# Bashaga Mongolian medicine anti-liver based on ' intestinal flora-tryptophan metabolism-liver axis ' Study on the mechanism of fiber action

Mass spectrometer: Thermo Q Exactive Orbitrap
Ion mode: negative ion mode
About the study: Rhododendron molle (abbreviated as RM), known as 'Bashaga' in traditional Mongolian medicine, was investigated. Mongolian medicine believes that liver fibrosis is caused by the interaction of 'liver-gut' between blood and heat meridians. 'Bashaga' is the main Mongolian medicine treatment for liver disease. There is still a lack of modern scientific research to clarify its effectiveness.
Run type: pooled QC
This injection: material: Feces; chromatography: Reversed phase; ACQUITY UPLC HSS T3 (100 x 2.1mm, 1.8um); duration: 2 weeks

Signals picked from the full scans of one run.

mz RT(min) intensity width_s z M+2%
738.5064 9.68 2.8e4 19 - -
354.8285 9.68 2.8e4 17 - -
106.0397 9.72 3.0e5 9 - -
452.2781 9.72 2.0e5 19 1 -
134.8987 9.72 1.0e5 15 - -
415.2844 9.72 5.4e4 8 - -
265.9505 9.72 4.8e4 21 - -
260.9162 9.72 4.5e4 45 - -
134.8516 9.72 4.2e4 17 - -
195.1383 9.72 3.7e4 53 - -
527.3039 9.72 3.7e4 9 - -
342.8547 9.72 2.7e4 39 - -
112.9843 9.76 4.2e5 75 - -
150.8884 9.76 3.1e5 21 - -
528.4014 9.76 2.7e5 7 - -
118.8984 9.76 2.6e5 17 - -
498.3440 9.76 2.3e5 15 - -
218.8759 9.76 1.1e5 15 - -
152.8855 9.76 1.0e5 19 - -
521.2939 9.76 9.3e4 17 - -
328.9037 9.76 8.4e4 54 - -
394.8905 9.76 6.1e4 30 - -
698.9092 9.76 5.2e4 19 - -
220.8724 9.76 5.1e4 13 - -
629.4390 9.76 4.9e4 22 - -
587.4312 9.76 4.8e4 13 - -
211.9138 9.76 4.8e4 9 - -
148.9379 9.76 4.4e4 11 - -
167.8358 9.76 4.4e4 15 - -
134.9353 9.76 4.1e4 17 - -
151.8886 9.76 3.8e4 11 - -
411.8808 9.76 3.7e4 21 - -
406.1452 9.79 5.2e5 9 - -
371.1527 9.79 4.8e5 9 1 -
132.9223 9.79 4.1e5 39 - -
396.1162 9.79 4.0e5 6 1 -
518.3726 9.79 3.5e5 7 - -
607.4577 9.79 3.3e5 13 1 -
356.2055 9.79 2.9e5 11 - -
375.1481 9.79 2.2e5 9 - -
120.8954 9.79 1.4e5 17 - -
461.3273 9.79 1.3e5 9 - -
438.0586 9.79 1.1e5 6 - -
178.8425 9.79 9.7e4 17 - -
444.3118 9.79 9.6e4 21 - -
407.2027 9.79 9.5e4 11 - -
354.1502 9.79 8.9e4 11 - -
440.0554 9.79 8.1e4 6 - -
439.1403 9.79 5.7e4 6 - -
639.4830 9.79 5.3e4 22 - -
137.0094 9.79 4.9e4 15 - -
119.8985 9.79 4.7e4 17 - -
178.8391 9.79 2.5e4 21 - -
507.2727 9.83 9.8e4 11 - -
353.2308 9.83 7.5e4 9 - -
512.3047 9.83 6.7e4 13 - -
385.1688 9.83 5.1e4 9 - -
469.3321 9.86 4.0e5 9 - -
516.1077 9.86 1.6e5 11 - -
609.4729 9.86 1.4e5 9 1 -
410.2732 9.86 1.1e5 9 - -
535.3486 9.86 7.9e4 17 - -
473.3270 9.90 5.1e5 9 - -
473.2908 9.90 1.6e5 9 - -
338.2701 9.90 8.0e4 15 - -
461.3639 9.90 6.5e4 15 - -
189.8502 9.90 6.4e4 45 - -
241.8985 9.90 5.1e4 19 - -
615.3142 9.90 2.7e4 13 - -
326.2700 9.93 1.8e5 7 - -
246.8635 9.93 3.6e4 24 - -
191.1070 9.93 3.1e4 62 - -
191.9312 9.93 3.1e4 13 - -
219.8448 9.93 2.9e4 24 - -
265.0564 9.93 2.6e4 30 - -
554.7195 9.93 2.5e4 15 - -
225.1491 9.93 2.4e4 22 - -
368.1294 9.93 2.3e4 11 - -
356.1296 9.97 4.1e5 9 1 -
346.1007 9.97 2.3e5 9 - -
509.2881 9.97 2.0e5 6 - -
412.1043 9.97 1.6e5 9 - -
473.3634 9.97 1.3e5 11 1 -
339.1266 9.97 1.3e5 11 - -
325.1324 9.97 9.7e4 9 - -
235.8196 9.97 7.8e4 22 - -
415.3219 9.97 6.2e4 11 - -
323.2586 9.97 5.9e4 6 - -
384.7659 9.97 4.7e4 34 - -
146.9264 9.97 3.7e4 9 - -
255.7909 9.97 3.5e4 9 - -
185.9254 9.97 3.2e4 11 - -
536.4034 9.97 2.9e4 17 - -
365.2371 10.01 1.5e5 15 - -
565.3589 10.01 1.2e5 11 - -
327.2903 10.01 1.2e5 11 - -
715.3899 10.01 8.2e4 17 - -
253.7936 10.01 7.9e4 11 - -
257.8191 10.01 4.5e4 11 - -
330.8990 10.01 4.2e4 36 - -
232.8252 10.01 4.0e4 9 - -
154.8677 10.01 3.8e4 15 - -
237.8168 10.01 3.6e4 9 - -
523.3094 10.01 3.6e4 17 - -
494.7893 10.01 3.5e4 19 - -
129.0545 10.01 2.9e4 22 - -
220.8216 10.01 2.8e4 15 - -
163.8964 10.04 9.2e4 22 - -
215.8680 10.04 4.3e4 22 - -
489.3584 10.04 3.8e4 6 - -
377.2726 10.04 3.4e4 17 - -
426.8284 10.04 3.2e4 19 - -
217.8650 10.04 3.0e4 6 - -
221.8418 10.04 2.7e4 15 - -
343.8930 10.04 2.6e4 17 - -
191.8456 10.04 2.5e4 11 - -
324.8134 10.04 2.3e4 19 - -
378.3012 10.08 2.0e5 9 - -
431.3164 10.08 1.2e5 21 1 -
129.9351 10.08 8.0e4 24 - -
475.3423 10.08 7.5e4 9 - -
299.2588 10.08 5.7e4 9 - -
163.9125 10.08 5.3e4 34 - -
413.8812 10.08 5.1e4 24 - -
255.8220 10.08 4.7e4 30 - -
534.1984 10.08 4.1e4 9 - -
294.8306 10.08 3.8e4 22 - -
299.9186 10.08 3.4e4 41 - -
408.7903 10.08 3.3e4 22 - -
165.8935 10.08 3.2e4 17 - -
228.9044 10.08 3.2e4 26 - -
358.8407 10.08 3.0e4 19 - -
187.8602 10.08 2.8e4 24 - -
157.9696 10.08 2.8e4 51 - -
499.3098 10.11 2.0e5 21 1 -
705.5303 10.11 1.8e5 11 1 -
235.8435 10.11 6.4e4 34 - -
200.8505 10.11 5.7e4 13 - -
366.3011 10.11 4.4e4 13 - -
426.8009 10.11 3.4e4 30 - -
318.7783 10.11 3.0e4 32 - -
171.9459 10.11 2.9e4 56 - -
481.2578 10.11 2.7e4 19 - -
209.9183 10.15 1.0e5 51 - -
338.7607 10.15 7.5e4 21 - -
146.9205 10.15 7.1e4 17 - -
310.8416 10.15 5.7e4 17 - -
519.2784 10.15 4.3e4 21 - -
115.8860 10.15 3.3e4 54 - -
256.8460 10.19 4.1e5 36 - -
571.2885 10.19 2.5e5 23 1 -
481.2992 10.19 2.4e5 19 1 -
257.8461 10.19 1.1e5 23 - -
323.8131 10.19 8.4e4 26 - -
223.8404 10.19 7.3e4 21 - -
202.8566 10.19 7.3e4 17 - -
257.8564 10.19 6.5e4 21 - -
342.8723 10.19 6.5e4 19 - -
479.2834 10.19 6.4e4 21 - -
507.2724 10.19 6.3e4 15 - -
174.8862 10.19 6.2e4 26 - -
208.8243 10.19 6.1e4 15 - -
215.0010 10.19 5.5e4 17 - -
116.8931 10.19 4.5e4 19 - -
297.9225 10.19 3.9e4 11 - -
215.8454 10.19 3.6e4 21 - -
264.9445 10.19 3.6e4 6 - -
376.8527 10.19 3.5e4 17 - -
491.2469 10.22 4.4e5 6 1 -
118.9256 10.22 4.1e5 32 - -
427.2981 10.22 3.9e5 9 - -
433.3320 10.22 3.5e5 9 - -
284.8411 10.22 2.2e5 32 - -
589.4470 10.22 2.0e5 49 - -
198.8637 10.22 1.4e5 32 - -
372.1164 10.22 1.3e5 6 - -
316.7784 10.22 1.1e5 36 - -
378.7533 10.22 7.9e4 19 - -
254.8516 10.22 5.7e4 17 - -
317.7786 10.22 4.5e4 11 - -
286.8404 10.22 4.3e4 21 - -
244.8484 10.22 3.4e4 19 - -
222.8402 10.26 2.7e5 34 - -
382.1452 10.26 2.3e5 8 - -
118.9314 10.26 1.4e5 24 - -
461.3637 10.26 1.2e5 15 1 -
238.8352 10.26 9.0e4 21 - -
352.2855 10.26 7.7e4 13 - -
174.8629 10.26 5.8e4 43 - -
286.8837 10.26 4.4e4 21 - -
354.8285 10.26 4.3e4 21 - -
345.8938 10.26 3.5e4 26 - -
738.5070 10.26 3.3e4 23 - -
285.2433 10.29 4.8e5 8 1 -
217.8533 10.29 2.3e5 38 - -
429.1949 10.29 2.2e5 6 - -
115.9151 10.29 1.0e5 34 - -
293.2122 10.29 1.0e5 11 - -
116.8933 10.29 6.5e4 41 - -
306.8230 10.29 6.4e4 28 - -
123.9008 10.29 5.8e4 19 - -
274.8854 10.29 5.5e4 30 - -
339.1996 10.29 5.1e4 6 - -
219.8716 10.29 4.4e4 15 - -
496.2819 10.29 4.0e4 15 - -
154.9463 10.29 2.2e4 13 - -
132.8667 10.33 4.1e5 15 - -
134.8639 10.33 2.1e5 15 - -
699.3198 10.33 1.9e5 11 1 -
116.9238 10.33 1.5e5 32 - -
285.8412 10.33 5.8e4 30 - -
227.9061 10.33 5.7e4 13 - -
230.9007 10.33 5.0e4 21 - -
251.0921 10.33 2.9e4 15 - -
525.3242 10.33 2.7e4 13 - -
335.9153 10.33 2.3e4 28 - -
116.0241 10.36 6.7e4 23 - -
115.9533 10.36 5.0e4 30 - -
249.9965 10.36 4.6e4 13 - -
401.1634 10.40 2.9e5 9 - -
422.1321 10.40 2.9e5 9 - -
389.3062 10.40 1.1e5 9 - -
321.0434 10.40 6.7e4 24 - -
275.9379 10.40 2.6e4 13 - -
339.1478 10.43 4.2e5 6 - -
495.2783 10.43 1.6e5 23 - -
507.3142 10.43 1.1e5 23 - -
489.2313 10.43 1.1e5 11 - -
152.8855 10.43 8.4e4 30 - -
471.2631 10.43 8.1e4 17 - -
461.3273 10.43 7.9e4 13 - -
160.9345 10.43 7.6e4 17 - -
186.9106 10.43 2.4e4 13 - -
150.8884 10.47 2.9e5 28 - -
310.2386 10.47 2.2e5 6 - -
184.9150 10.47 1.3e5 86 - -
125.9276 10.47 1.1e5 13 - -
218.8523 10.47 7.7e4 41 - -
185.9680 10.47 4.3e4 34 - -
118.8984 10.51 2.7e5 11 - -
120.8954 10.51 1.3e5 21 - -
134.8517 10.51 6.0e4 28 - -
102.9555 10.51 2.5e4 75 - -
316.9476 10.54 5.4e5 9 - -
194.9050 10.54 5.4e5 8 - -
382.1605 10.54 4.4e5 6 - -
417.3376 10.54 4.1e5 17 - -
384.9353 10.54 4.0e5 6 - -
455.3168 10.54 4.0e5 8 - -
180.9722 10.54 3.3e5 11 - -
427.1790 10.54 3.2e5 6 - -
566.3541 10.54 3.0e5 6 - -
452.9230 10.54 2.8e5 6 - -
396.8906 10.54 2.6e5 6 - -
539.3348 10.54 2.6e5 6 - -
353.9543 10.54 2.5e5 8 - -
658.3890 10.54 2.4e5 6 - -
138.8889 10.54 2.4e5 17 - -
466.1662 10.54 2.2e5 9 - -
431.1931 10.54 1.9e5 6 - -
328.9037 10.54 1.7e5 8 - -
400.1289 10.54 1.7e5 11 - -
214.8587 10.54 1.6e5 75 - -
414.1269 10.54 1.5e5 9 - -
178.8424 10.54 1.2e5 17 - -
462.1409 10.54 1.1e5 6 - -
442.0707 10.54 1.1e5 13 - -
117.9309 10.54 4.7e4 28 - -
127.0138 10.54 3.8e4 17 - -
454.2032 10.58 5.1e5 9 - -
497.2942 10.58 3.3e5 9 1 -
279.2328 10.58 3.3e5 9 - -
181.0708 10.58 3.1e5 11 - -
195.9968 10.58 3.0e5 21 - -
160.0241 10.58 2.6e5 11 - -
115.9151 10.58 2.6e5 19 - -
301.0330 10.58 2.3e5 11 - -
192.9282 10.58 2.2e5 9 - -
116.9310 10.58 1.9e5 32 - -
209.0659 10.58 1.9e5 11 - -
285.9669 10.58 1.8e5 11 - -
121.0282 10.58 1.8e5 13 - -
333.9380 10.58 1.5e5 32 - -
134.8880 10.58 1.4e5 17 - -
176.8424 10.58 1.3e5 19 - -
356.0471 10.58 1.3e5 13 - -
237.0613 10.58 1.1e5 13 - -
116.9606 10.58 1.1e5 13 - -
136.0252 10.58 1.1e5 11 - -
136.8618 10.58 1.0e5 11 - -
263.9849 10.58 9.4e4 11 - -
162.0186 10.58 8.5e4 17 - -
303.0301 10.58 5.7e4 13 - -
216.9440 10.58 5.6e4 26 - -
180.9995 10.58 4.9e4 26 - -
523.3088 10.58 4.9e4 17 - -
401.9251 10.58 4.6e4 41 - -
331.9724 10.58 4.3e4 15 - -
180.8392 10.58 3.9e4 13 - -
469.9122 10.58 3.8e4 11 - -
265.0562 10.58 3.0e4 23 - -
238.9313 10.58 2.7e4 34 - -
342.1448 10.61 4.8e5 6 - -
467.3277 10.61 2.1e5 6 - -
329.0280 10.61 1.7e5 13 - -
543.3336 10.61 1.2e5 19 - -
328.0519 10.61 1.0e5 17 - -
590.4502 10.61 8.4e4 45 - -
134.9205 10.61 7.1e4 17 - -
178.8392 10.61 6.8e4 17 - -
146.9205 10.65 1.9e5 30 - -
587.4309 10.65 4.8e4 36 - -
256.8461 10.68 3.5e5 38 - -
469.2571 10.68 3.3e5 30 1 -
505.3745 10.68 2.3e5 9 - -
547.0709 10.68 2.2e5 19 1 -
399.1839 10.68 8.9e4 11 - -
212.9102 10.68 7.2e4 17 - -
537.2443 10.68 4.2e4 15 - -
193.0862 10.72 6.5e4 21 - -
340.8992 10.72 6.1e4 6 - -
257.8564 10.72 4.5e4 24 - -
461.3635 10.76 9.8e4 13 - -
359.8627 10.76 7.2e4 17 - -
258.8444 10.76 4.0e4 9 - -
591.4628 10.79 4.1e5 62 1 10
115.9150 10.79 1.7e5 11 - -
267.9278 10.79 1.6e5 43 - -
174.8862 10.79 7.5e4 11 - -
116.9614 10.79 6.2e4 34 - -
491.2832 10.79 5.6e4 21 - -
342.8723 10.79 5.4e4 26 - -
270.7780 10.79 5.1e4 9 - -
198.9332 10.79 4.5e4 9 - -
463.7312 10.79 4.3e4 9 - -
173.9252 10.79 3.9e4 15 - -
348.9626 10.79 2.6e4 26 - -
486.9028 10.79 2.5e4 24 - -
346.9965 10.83 4.5e4 26 - -
676.4391 10.83 4.3e4 15 - -
302.9569 10.83 4.2e4 15 - -
323.8131 10.86 1.9e5 39 - -
313.2384 10.86 1.7e5 6 - -
367.2642 10.86 1.4e5 9 - -
285.8411 10.86 8.2e4 21 - -
295.9226 10.86 8.2e4 30 - -
316.7786 10.86 5.9e4 39 - -
306.8230 10.86 5.8e4 21 - -
282.9405 10.86 4.5e4 13 - -
511.7785 10.86 4.4e4 36 - -
461.8304 10.86 3.6e4 43 - -
652.4409 10.90 5.9e4 6 - -
418.3406 10.90 5.5e4 26 - -
573.0861 10.90 3.9e4 11 - -
667.3878 10.90 3.9e4 13 - -
282.8464 10.90 3.9e4 13 - -
254.8516 10.90 3.9e4 21 - -
231.8990 10.90 3.6e4 28 - -
297.8881 10.90 3.4e4 17 - -
191.1069 10.90 3.2e4 15 - -
402.3012 10.93 2.6e5 6 - -
324.2543 10.93 1.4e5 6 - -
463.3430 10.93 1.2e5 13 1 -
220.8458 10.93 4.5e4 28 - -
393.8431 10.93 4.2e4 36 - -
391.8006 10.93 3.7e4 15 - -
163.0027 10.93 3.5e4 17 - -
200.9541 10.93 3.3e4 21 - -
619.4569 10.93 3.0e4 22 - -
222.8403 10.97 5.1e5 34 - -
284.8411 10.97 3.2e5 26 - -
223.8404 10.97 1.1e5 34 - -
253.1443 10.97 9.5e4 34 - -
408.7907 10.97 9.3e4 26 - -
238.8351 10.97 9.2e4 24 - -
314.8346 10.97 8.7e4 39 - -
378.7531 10.97 8.7e4 13 1 -
199.9109 10.97 7.6e4 24 - -
204.9238 10.97 6.7e4 28 - -
493.7686 10.97 4.8e4 13 - -
203.9038 10.97 4.4e4 15 - -
444.8402 10.97 4.0e4 28 - -
228.9045 10.97 3.9e4 36 - -
344.8420 10.97 3.6e4 13 - -
145.0507 11.00 2.4e5 13 - -
146.9204 11.00 1.9e5 13 - -
130.0399 11.00 1.3e5 15 - -
197.9624 11.00 7.5e4 17 - -
266.9846 11.00 3.8e4 17 - -
352.9054 11.00 3.8e4 39 - -
192.9337 11.00 3.5e4 15 - -
324.8133 11.00 3.4e4 26 - -
368.3168 11.04 4.0e5 6 - -
269.2122 11.04 2.0e5 8 - -
635.4155 11.04 1.8e5 6 - -
380.3168 11.04 1.5e5 15 - -
265.9505 11.04 1.1e5 34 - -
220.8214 11.04 1.1e5 13 - -
418.9154 11.04 5.9e4 47 - -
429.8193 11.04 5.4e4 15 - -
